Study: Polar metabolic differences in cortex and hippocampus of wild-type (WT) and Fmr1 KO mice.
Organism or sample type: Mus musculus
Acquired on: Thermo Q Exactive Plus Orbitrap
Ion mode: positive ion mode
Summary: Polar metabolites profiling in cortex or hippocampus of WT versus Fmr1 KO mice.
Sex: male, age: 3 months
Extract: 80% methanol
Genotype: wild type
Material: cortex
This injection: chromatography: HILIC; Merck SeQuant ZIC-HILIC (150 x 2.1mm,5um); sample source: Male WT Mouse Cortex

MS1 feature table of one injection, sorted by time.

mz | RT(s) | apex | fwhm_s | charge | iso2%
109.829 | 677 | 7.2e4 | 16 | - | -
884.946 | 678 | 3.9e5 | 25 | - | -
884.367 | 678 | 3.9e5 | 16 | - | -
932.663 | 678 | 3.1e5 | 15 | 3 | -
130.086 | 678 | 2.9e5 | 22 | - | -
935.663 | 678 | 2.6e5 | 9 | - | -
991.115 | 678 | 2.1e5 | 16 | - | -
883.841 | 678 | 1.8e5 | 28 | - | -
883.683 | 678 | 1.6e5 | 25 | - | -
985.171 | 678 | 1.5e5 | 23 | - | -
931.387 | 678 | 1.5e5 | 13 | 1 | -
986.405 | 678 | 1.2e5 | 9 | - | -
109.862 | 678 | 1.1e5 | 20 | - | -
103.759 | 678 | 1.0e5 | 19 | - | -
109.849 | 678 | 1.0e5 | 20 | - | -
103.734 | 678 | 8.2e4 | 17 | - | -
989.055 | 680 | 5.0e5 | 23 | 1 | -
840.450 | 680 | 3.7e5 | 22 | - | -
987.702 | 680 | 3.3e5 | 17 | - | -
987.585 | 680 | 2.6e5 | 32 | - | -
987.290 | 680 | 2.5e5 | 16 | - | -
932.774 | 680 | 2.1e5 | 29 | 3 | -
883.788 | 680 | 2.0e5 | 12 | - | -
931.275 | 680 | 1.9e5 | 29 | - | -
985.707 | 680 | 1.8e5 | 15 | 1 | -
931.501 | 680 | 1.8e5 | 7 | - | -
986.114 | 680 | 1.7e5 | 10 | - | -
883.735 | 680 | 1.6e5 | 22 | - | -
934.386 | 680 | 1.5e5 | 20 | - | -
990.172 | 680 | 1.2e5 | 26 | - | -
931.939 | 680 | 1.1e5 | 22 | - | -
109.843 | 680 | 1.1e5 | 20 | - | -
932.217 | 680 | 1.1e5 | 15 | - | -
109.836 | 680 | 1.1e5 | 19 | - | -
883.469 | 680 | 1.0e5 | 12 | - | -
103.746 | 680 | 1.0e5 | 22 | - | -
109.869 | 680 | 8.4e4 | 15 | - | -
884.049 | 680 | 7.4e4 | 6 | - | -
884.841 | 681 | 6.4e5 | 23 | 1 | -
934.109 | 681 | 4.9e5 | 23 | - | -
